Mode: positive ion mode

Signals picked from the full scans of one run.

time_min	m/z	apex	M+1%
1.51	258.130	4.4e3	-
1.52	88.953	2.2e4	-
1.52	141.000	1.5e4	-
1.52	198.941	1.4e4	-
1.52	299.049	1.2e4	-
1.52	77.039	1.2e4	-
1.52	318.878	1.0e4	-
1.52	88.024	9.2e3	-
1.52	231.910	8.1e3	-
1.52	100.112	7.3e3	-
1.52	280.097	7.1e3	-
1.52	601.101	5.1e3	-
1.52	216.951	3.0e3	-
1.53	257.979	1.1e4	-
1.53	357.080	3.8e3	-
1.57	177.955	5.8e3	-
1.59	231.907	4.1e3	-
1.59	236.070	1.9e4	-
1.60	254.997	4.5e3	-
1.61	263.928	3.2e3	-
1.63	236.989	3.0e3	-
1.64	158.961	4.9e3	-
1.64	195.962	5.1e3	-
1.65	147.989	3.6e3	-
1.65	279.907	2.9e3	-
1.66	157.104	3.3e3	-
1.67	272.936	4.0e3	-
1.68	215.092	7.1e3	-
1.69	231.910	3.9e3	-
1.70	357.083	3.5e3	-
1.70	146.029	3.5e3	-
1.70	290.087	3.1e3	-
1.71	274.965	5.2e3	-
1.71	108.536	6.3e3	-
1.71	255.000	5.1e3	-
1.71	291.964	4.1e3	-
1.71	275.987	3.3e3	-
1.72	220.023	1.4e4	-
1.72	325.916	3.1e3	-
1.72	216.086	3.0e3	-
1.72	160.987	1.7e4	-
1.72	257.979	1.3e4	-
1.73	203.034	2.2e4	-
1.73	162.007	7.2e3	-
1.73	338.948	3.6e3	-
1.74	187.056	1.4e4	19
1.74	290.944	1.3e4	-
1.74	118.122	1.0e4	-
1.74	308.955	3.9e3	-
1.74	79.018	1.3e4	-
1.74	144.121	3.0e3	-
1.75	325.920	3.1e3	-
1.76	382.522	3.8e3	36
1.76	334.026	1.1e4	8
1.76	629.099	6.4e3	-
1.76	204.045	4.1e3	-
1.76	357.076	3.5e3	-
1.76	518.056	3.4e3	17
1.76	293.071	3.2e3	-
1.76	667.044	3.1e3	-
1.77	291.061	1.6e4	-
1.77	275.077	2.3e4	-
1.77	134.117	2.0e4	8
1.77	250.080	4.6e3	-
1.78	159.027	8.1e3	-
1.78	272.933	4.6e3	-
1.79	357.082	3.3e3	22
1.79	257.979	1.3e4	-
1.79	920.275	4.7e3	73
1.80	453.124	4.1e3	28
1.81	258.133	3.9e3	-
1.82	257.975	1.2e4	-
1.82	294.044	4.7e3	27
1.82	275.984	3.2e3	-
1.82	549.133	3.1e3	-
1.82	297.107	5.5e3	-
1.82	385.224	4.6e3	39
1.83	146.059	4.4e3	-
1.83	258.130	4.2e3	-
1.84	192.064	7.9e3	-
1.84	209.091	4.0e3	-
1.85	167.012	9.1e3	-
1.85	603.260	8.5e3	30
1.85	321.109	6.6e3	29
1.85	478.035	3.5e3	-
1.85	236.989	3.1e3	-
1.85	444.207	3.4e3	25
1.86	467.574	5.9e3	39
1.87	334.518	1.6e4	-
1.87	652.062	1.1e4	-
1.87	383.011	7.9e3	-
1.87	675.089	5.2e3	25
1.87	367.562	5.0e3	41
1.87	252.110	3.6e3	-
1.87	380.020	3.4e3	37
1.87	136.062	2.3e4	-
1.87	278.071	1.2e4	-
1.87	338.048	1.1e4	27
1.87	388.012	9.7e3	30
1.87	397.014	8.5e3	28
1.87	375.553	7.5e3	27
1.87	330.057	7.1e3	-
1.87	263.354	5.1e3	27
1.87	660.573	4.3e3	-
1.87	679.547	4.1e3	-
1.87	347.047	4.1e3	34
1.87	374.006	4.1e3	-
1.87	413.203	3.0e3	-
1.88	556.003	1.3e4	-
1.88	324.058	7.2e3	-
1.88	420.079	5.5e3	-
1.88	574.015	4.6e3	-
1.88	300.681	3.4e3	-
1.88	668.568	3.0e3	-
1.88	335.057	1.4e4	23
1.88	518.057	1.2e4	15
1.88	363.036	8.4e3	-
1.88	405.010	5.5e3	71
1.88	396.006	4.8e3	59
1.88	153.040	4.7e3	-
1.88	373.003	3.9e3	30
1.88	699.057	3.6e3	-
1.88	382.007	3.6e3	-
1.88	688.071	3.2e3	-
1.88	383.547	3.2e3	-
1.88	558.059	3.2e3	-
1.88	124.086	3.1e3	-
1.88	365.020	3.0e3	-
1.89	310.176	1.9e4	16
1.89	498.557	1.6e4	-
1.89	707.055	1.2e4	21
1.89	490.570	5.5e3	37
1.89	659.234	5.2e3	32
1.89	247.167	3.5e3	-
1.89	487.576	7.6e3	42
1.89	499.051	7.2e3	-
1.89	506.551	6.1e3	37
1.89	517.528	5.6e3	-
1.89	821.288	4.0e3	30
1.89	486.585	4.0e3	-
1.89	455.543	3.6e3	38
1.89	506.014	3.2e3	-
1.90	263.071	1.8e4	12
1.90	245.061	5.9e3	-
1.90	254.161	5.6e3	-
1.90	131.049	1.2e4	-
1.90	333.990	1.2e4	-
1.90	487.041	7.4e3	-
1.90	692.048	6.2e3	-
1.90	468.067	5.8e3	40
1.90	935.120	4.7e3	-
1.90	272.021	4.2e3	-
1.90	352.000	4.0e3	-
1.90	683.122	3.0e3	-
1.91	102.046	1.8e4	-
1.91	91.054	1.6e4	9
1.91	267.029	1.4e4	-
1.91	119.072	1.3e4	-
1.91	188.068	9.7e3	-
1.91	302.001	9.7e3	-
1.91	204.034	9.6e3	-
1.91	93.070	9.4e3	10
1.91	234.059	8.8e3	22
1.91	572.137	8.1e3	-
1.91	453.066	7.1e3	-
1.91	247.128	5.5e3	-
1.91	391.093	5.5e3	-
1.91	117.057	4.7e3	-
1.91	120.870	4.5e3	-
1.91	210.051	4.3e3	-
1.91	286.574	3.8e3	-
1.91	534.191	3.7e3	34
1.91	77.038	7.5e3	-
1.91	339.067	4.4e3	-
1.91	467.078	3.5e3	-
1.92	550.118	2.2e4	-
1.92	279.092	8.4e3	-
1.92	491.587	7.4e3	40
1.92	447.593	6.6e3	-
1.92	588.064	5.1e3	-
1.92	466.567	4.4e3	-
1.92	510.560	4.2e3	37
1.92	580.605	3.4e3	-
1.92	439.597	1.2e4	-
1.92	294.536	7.6e3	-
1.92	458.573	6.8e3	-
1.92	266.073	4.5e3	-
1.92	592.612	3.7e3	-
1.92	611.585	3.1e3	-
1.93	306.051	2.4e4	11
1.93	462.102	1.6e4	15
1.93	314.047	1.3e4	24
1.93	476.038	9.7e3	-
1.93	447.059	6.8e3	-
1.93	438.087	6.2e3	-
1.93	287.076	5.9e3	-
1.93	611.104	5.6e3	-
1.93	306.551	4.3e3	-
1.93	323.052	4.1e3	25
1.93	295.074	3.6e3	-
1.93	356.024	3.2e3	-
1.93	367.149	2.4e4	18
1.93	298.115	1.4e4	13
1.93	315.055	7.1e3	30
1.93	329.205	6.6e3	-
1.93	357.248	6.1e3	20
1.93	438.604	5.4e3	80
1.93	329.458	4.5e3	-
1.93	657.401	4.1e3	64
1.93	479.291	3.4e3	59
1.93	428.083	3.2e3	49
1.94	617.201	1.9e4	25
1.94	440.091	1.0e4	35
1.94	459.067	6.6e3	-
1.94	244.165	5.1e3	-
1.94	600.603	3.2e3	-
1.94	472.281	6.3e3	49
1.94	581.094	4.3e3	45
1.95	459.601	1.0e4	-
1.95	478.574	6.4e3	40
1.95	483.275	6.1e3	51
1.95	448.087	4.5e3	36
1.95	467.059	3.9e3	-
1.95	581.102	3.9e3	49
1.95	600.072	3.4e3	-
1.96	401.213	6.7e3	-
1.96	364.708	4.6e3	-
1.96	460.096	3.7e3	-
1.96	240.102	1.4e4	16
1.96	451.602	4.8e3	-
1.96	856.142	4.0e3	34
1.96	386.689	3.8e3	39
1.96	470.579	3.5e3	-
1.96	262.083	3.0e3	-
1.97	264.098	5.8e3	-
1.97	342.166	5.1e3	-
1.97	447.551	4.6e3	-
1.97	346.964	3.8e3	29
1.97	282.569	3.6e3	-
1.97	263.593	2.4e4	-
1.97	306.543	1.0e4	27
1.97	526.182	5.7e3	-
1.97	612.076	4.9e3	-
1.97	315.548	4.4e3	-
1.97	510.216	4.2e3	-
1.97	494.714	3.2e3	50
1.97	299.083	3.1e3	-
1.97	505.704	3.0e3	32
1.98	305.087	1.1e4	-
1.98	328.695	7.5e3	46
1.98	590.124	6.1e3	-
1.98	282.119	4.3e3	-
1.98	452.101	3.8e3	-
1.98	408.225	3.2e3	51
1.99	265.080	8.2e3	14
1.99	350.704	6.7e3	40
1.99	534.215	6.7e3	42
1.99	523.226	6.7e3	56
1.99	509.219	6.5e3	48
1.99	487.240	3.8e3	-
1.99	199.188	3.0e3	-
1.99	258.133	3.1e3	-
2.00	204.045	3.1e3	-
2.01	600.346	7.0e3	-
2.01	294.143	3.4e3	-
2.01	364.877	2.0e4	7
2.01	365.205	1.1e4	44
2.01	546.804	5.1e3	-
2.02	88.954	2.3e4	-
2.02	273.955	2.3e4	-
2.02	318.878	1.1e4	-
2.02	280.097	8.1e3	-
2.02	88.023	6.4e3	-
2.02	100.112	5.6e3	-
2.02	77.038	5.6e3	-
2.02	271.913	3.4e3	-
2.03	182.985	3.1e3	-
2.04	427.226	1.2e4	44
2.04	290.944	9.9e3	-
2.04	315.676	5.0e3	51
2.04	177.954	4.2e3	-
2.04	326.143	3.0e3	-
2.04	407.684	5.1e3	-
2.05	438.740	6.5e3	42
2.05	324.680	4.4e3	31
2.05	201.123	3.3e3	-
2.06	472.241	1.9e4	-
2.06	247.128	1.0e4	10
2.06	274.965	4.5e3	-
2.06	255.598	4.1e3	-
2.06	137.045	3.9e3	-
2.06	311.122	3.0e3	-
2.07	446.907	3.6e3	-
2.07	395.903	8.9e3	68
2.07	295.127	3.8e3	-
2.08	239.966	6.6e3	-
2.08	360.201	4.9e3	71
2.08	271.916	3.6e3	-
2.08	396.732	3.0e3	53
2.09	427.141	2.1e4	22
2.09	257.979	1.1e4	-
2.09	405.158	6.5e3	23
2.09	257.975	1.1e4	22
2.09	302.193	3.6e3	-
2.10	145.002	4.5e3	-
2.10	320.856	3.6e3	51
2.11	233.077	8.7e3	-
2.11	242.097	7.6e3	-
2.11	219.108	4.5e3	-
2.11	317.100	3.0e3	-
2.11	195.121	1.2e4	-
2.11	201.130	3.8e3	-
2.11	299.091	3.4e3	-
2.12	449.206	3.1e3	-
2.13	231.910	4.2e3	-
2.13	334.111	3.9e3	-
2.14	252.071	2.2e4	-
2.14	406.097	3.2e3	-
2.15	468.067	3.0e3	-
2.15	247.128	2.4e4	-
2.15	347.851	5.6e3	73
2.15	424.194	5.4e3	37
2.15	344.685	5.1e3	36
2.16	201.123	5.0e3	-
2.16	521.270	4.8e3	56
2.16	229.118	3.7e3	-
2.16	220.023	6.7e3	-
2.17	431.534	7.1e3	63
2.17	635.803	4.7e3	62
2.18	139.018	1.4e4	-
2.18	118.122	6.6e3	-
2.19	185.022	1.4e4	-
2.19	408.885	7.7e3	56
2.19	345.196	3.3e3	-
2.20	207.111	3.3e3	-
2.20	389.240	3.5e3	-
2.21	239.966	7.6e3	-
2.21	516.764	4.6e3	-
2.21	236.986	3.2e3	-
2.21	70.013	6.8e3	-
2.22	593.329	1.1e4	27
2.22	446.260	8.3e3	24
2.22	316.142	7.8e3	35
2.22	482.758	7.3e3	55
2.22	165.046	4.3e3	-
2.22	334.159	3.4e3	-
2.23	384.183	5.2e3	36
2.23	517.263	5.2e3	-
2.23	729.413	3.3e3	39
2.24	243.184	7.0e3	-
2.24	236.073	6.1e3	-
2.24	126.989	4.3e3	-
2.24	485.359	2.4e4	24
2.24	271.920	3.5e3	-
2.24	236.992	3.1e3	-
2.26	169.046	7.4e3	-
2.26	218.151	6.6e3	-
2.26	420.258	3.0e3	-
2.26	391.227	5.1e3	57
2.26	230.890	3.0e3	-
2.27	239.966	7.4e3	-
2.27	229.155	7.2e3	-
2.27	318.173	3.6e3	58
2.27	270.191	3.4e3	-
2.28	272.936	7.6e3	-
2.28	181.072	7.4e3	11
2.28	476.759	5.5e3	-
2.28	318.177	3.6e3	59
2.28	224.164	3.5e3	-
2.28	301.075	2.9e3	-
2.28	202.014	6.7e3	-
2.28	236.070	5.3e3	-
2.29	231.907	5.1e3	-
2.29	139.987	4.1e3	-
2.29	500.923	3.5e3	85
2.29	475.751	3.0e3	46
2.30	320.078	1.4e4	13
2.30	239.149	1.1e4	-
2.30	201.110	4.2e3	-
2.30	136.062	1.6e4	6
2.30	544.055	4.5e3	-
2.30	365.205	4.0e3	-
2.30	543.808	3.6e3	-
2.30	353.218	3.5e3	-
2.31	142.976	1.6e4	-
2.31	477.256	9.0e3	84
2.31	571.059	4.1e3	36
2.31	571.310	3.8e3	42
2.31	239.969	7.7e3	-
2.31	364.963	4.1e3	-
2.31	641.834	2.9e3	73
2.32	230.141	5.0e3	-
2.32	551.558	3.5e3	-
2.32	569.318	3.2e3	-
2.32	506.251	3.7e3	82
2.32	557.752	3.3e3	-
2.33	346.221	1.0e4	22
2.33	434.569	5.1e3	71
2.33	229.155	9.6e3	-
2.34	159.092	2.4e4	-
